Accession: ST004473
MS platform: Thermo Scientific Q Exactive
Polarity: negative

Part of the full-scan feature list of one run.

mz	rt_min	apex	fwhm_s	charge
439.175	2.72	5.6e5	3	-
235.075	2.72	5.5e5	3	-
253.067	2.72	5.4e5	2	-
525.249	2.72	4.6e5	2	-
265.049	2.72	4.4e5	2	-
409.128	2.72	4.4e5	3	-
381.150	2.72	4.1e5	2	-
379.117	2.72	1.6e6	4	-
423.180	2.72	1.6e6	4	-
159.066	2.72	1.5e6	6	-
411.180	2.72	1.1e6	3	-
367.153	2.72	9.9e5	3	-
295.132	2.72	9.9e5	3	-
279.065	2.72	9.1e5	4	-
476.279	2.72	8.5e5	3	-
427.171	2.72	8.0e5	3	-
451.174	2.72	7.7e5	3	-
281.080	2.72	7.7e5	4	-
555.350	2.72	7.6e5	3	-
481.222	2.72	6.8e5	3	-
405.167	2.72	6.7e5	2	-
311.108	2.72	6.0e5	2	-
369.132	2.72	5.9e5	3	-
239.051	2.72	5.8e5	2	-
309.075	2.72	5.6e5	4	-
311.091	2.72	5.5e5	3	-
469.222	2.72	5.3e5	3	-
231.124	2.72	4.0e5	3	-
339.211	2.72	3.8e5	8	-
556.318	2.73	1.5e6	5	1
555.306	2.73	1.3e6	5	-
273.171	2.73	1.1e6	5	-
524.300	2.73	8.0e5	5	-
571.291	2.73	4.6e5	3	-
325.087	2.73	4.3e5	5	-
195.043	2.73	4.2e5	4	-
632.302	2.73	3.4e5	3	-
323.091	2.73	1.6e6	5	-
478.295	2.73	4.5e5	3	-
321.184	2.73	4.4e5	2	-
173.004	2.74	4.2e5	46	-
216.981	2.74	2.7e5	11	-
556.300	2.75	1.3e6	5	-
481.313	2.75	9.4e5	5	-
561.334	2.75	8.3e5	6	-
91.967	2.75	4.7e5	22	-
462.287	2.75	2.7e5	4	-
166.835	2.75	2.5e5	22	-
132.868	2.75	4.8e5	26	-
134.865	2.75	2.6e5	24	-
195.030	2.75	2.4e5	8	-
359.136	2.75	2.3e5	5	-
127.017	2.75	2.2e5	18	-
123.949	2.76	1.5e6	22	-
409.987	2.76	7.8e5	22	-
410.985	2.76	3.5e5	13	-
110.917	2.76	2.8e5	22	-
382.486	2.77	6.0e5	18	-
135.895	2.77	4.9e5	8	-
127.944	2.77	4.6e5	22	-
384.484	2.77	3.5e5	19	-
332.479	2.77	2.8e5	18	-
369.250	2.77	2.2e5	5	-
300.985	2.77	1.9e5	19	-
125.946	2.77	1.6e6	22	-
355.985	2.77	9.9e5	23	-
74.940	2.77	9.7e5	24	-
108.920	2.77	8.1e5	23	-
464.987	2.77	7.6e5	25	-
170.997	2.77	5.5e5	11	-
498.991	2.77	2.6e5	17	-
437.487	2.78	3.8e5	13	-
517.990	2.78	3.8e5	21	-
435.490	2.78	3.4e5	14	-
146.967	2.78	2.7e5	20	-
438.485	2.78	2.5e5	18	-
380.489	2.78	1.9e5	8	-
280.237	2.78	1.9e5	24	-
106.923	2.78	8.5e5	22	-
199.970	2.78	6.6e5	24	-
162.843	2.78	6.0e5	25	-
164.840	2.78	5.5e5	24	-
488.493	2.78	2.8e5	20	-
275.482	2.78	2.4e5	13	-
385.482	2.78	2.1e5	21	-
498.326	2.78	1.8e5	3	-
246.983	2.79	9.6e5	24	-
319.241	2.79	8.0e5	17	1
411.984	2.79	5.2e5	23	-
408.988	2.79	4.0e5	20	-
489.491	2.79	3.9e5	21	-
305.977	2.79	5.9e5	25	-
291.210	2.79	3.5e5	14	-
460.993	2.80	6.8e5	25	-
358.981	2.80	4.9e5	22	-
383.485	2.80	4.7e5	21	-
436.488	2.80	3.6e5	22	-
99.926	2.80	3.4e5	6	-
466.984	2.80	3.0e5	24	-
282.252	2.80	1.9e5	27	-
519.987	2.80	1.7e5	20	-
250.977	2.80	9.8e5	24	-
357.982	2.80	6.0e5	23	-
463.988	2.80	4.3e5	23	-
622.998	2.81	2.0e5	21	-
840.532	2.81	8.3e5	26	-
327.486	2.81	5.4e5	23	-
461.991	2.81	3.9e5	23	-
838.007	2.81	2.7e5	18	-
277.478	2.81	2.1e5	9	-
624.995	2.81	1.8e5	15	-
248.980	2.82	1.5e6	24	-
407.989	2.82	6.1e5	23	-
331.480	2.82	5.7e5	22	-
381.488	2.82	3.5e5	18	-
623.997	2.82	2.5e5	17	-
513.996	2.82	2.4e5	17	-
487.494	2.82	2.2e5	16	-
542.494	2.82	2.0e5	11	-
597.495	2.82	2.0e5	20	-
569.994	2.82	1.7e5	18	-
836.009	2.82	2.2e5	18	-
837.008	2.82	2.1e5	17	-
514.994	2.83	1.7e5	15	-
329.483	2.83	1.2e6	23	-
491.488	2.83	3.5e5	16	1
302.982	2.83	3.0e5	15	-
327.233	2.83	2.6e5	25	-
304.237	2.83	1.8e5	24	-
462.990	2.84	1.1e6	24	-
328.485	2.84	1.0e6	22	-
341.125	2.84	1.8e5	12	-
159.030	2.86	3.3e5	24	-
352.989	2.87	3.2e5	22	-
596.496	2.87	2.6e5	20	-
434.491	2.87	2.4e5	15	-
622.000	2.87	2.1e5	19	-
125.900	2.87	1.7e5	2	-
354.986	2.87	1.2e6	23	-
299.986	2.87	7.4e5	24	-
841.536	2.87	4.3e5	26	-
490.490	2.87	4.0e5	21	-
353.988	2.87	3.9e5	21	-
595.497	2.87	2.1e5	18	-
303.980	2.88	1.3e6	24	-
356.983	2.88	1.3e6	23	-
330.482	2.88	9.8e5	23	-
515.993	2.88	4.4e5	18	1
598.493	2.88	2.1e5	14	-
839.005	2.88	1.9e5	15	-
297.099	2.90	2.1e5	17	-
299.078	2.93	1.7e5	14	-
498.325	2.93	2.2e5	14	-
125.900	2.93	2.0e5	5	-
227.056	2.93	1.7e5	14	-
113.025	2.95	2.0e5	29	-
274.138	2.95	1.8e5	16	-
103.040	2.96	4.0e5	32	-
819.532	2.96	2.1e5	24	-
146.867	2.96	2.6e5	16	-
121.031	2.97	2.2e5	28	-
101.024	2.98	7.8e5	39	-
215.129	2.98	4.6e5	21	-
189.041	2.98	7.7e5	24	-
96.922	2.98	6.5e5	43	-
464.302	2.98	3.8e5	12	-
131.071	2.98	2.4e5	26	-
201.041	2.98	2.4e5	19	-
125.900	2.99	2.2e5	2	-
232.091	2.99	1.8e5	21	-
141.092	2.99	1.7e5	18	-
254.080	2.99	3.3e5	13	-
117.056	3.00	3.1e5	42	-
92.035	3.00	2.0e5	21	-
816.533	3.00	1.3e6	27	-
792.533	3.00	5.0e5	28	-
83.050	3.00	2.2e5	30	-
153.056	3.00	1.8e5	17	-
794.530	3.01	2.1e5	25	-
864.577	3.01	2.1e5	21	-
125.900	3.01	2.0e5	3	-
131.035	3.02	2.9e5	23	-
173.082	3.02	2.5e5	23	-
144.870	3.02	2.5e5	15	-
116.973	3.02	7.2e5	42	-
219.088	3.02	3.5e5	29	-
818.531	3.03	5.3e5	26	-
99.009	3.03	2.7e5	24	-
217.003	3.03	1.9e5	14	-
77.015	3.04	1.7e5	17	-
277.130	3.05	2.3e5	24	-
123.049	3.05	2.6e5	15	-
158.082	3.06	2.8e5	22	-
75.009	3.07	1.0e6	42	-
817.536	3.07	6.7e5	27	-
793.536	3.07	2.6e5	26	-
85.030	3.07	2.2e5	43	-
118.970	3.07	2.7e5	41	-
198.954	3.07	2.2e5	40	-
128.035	3.08	4.5e5	26	-
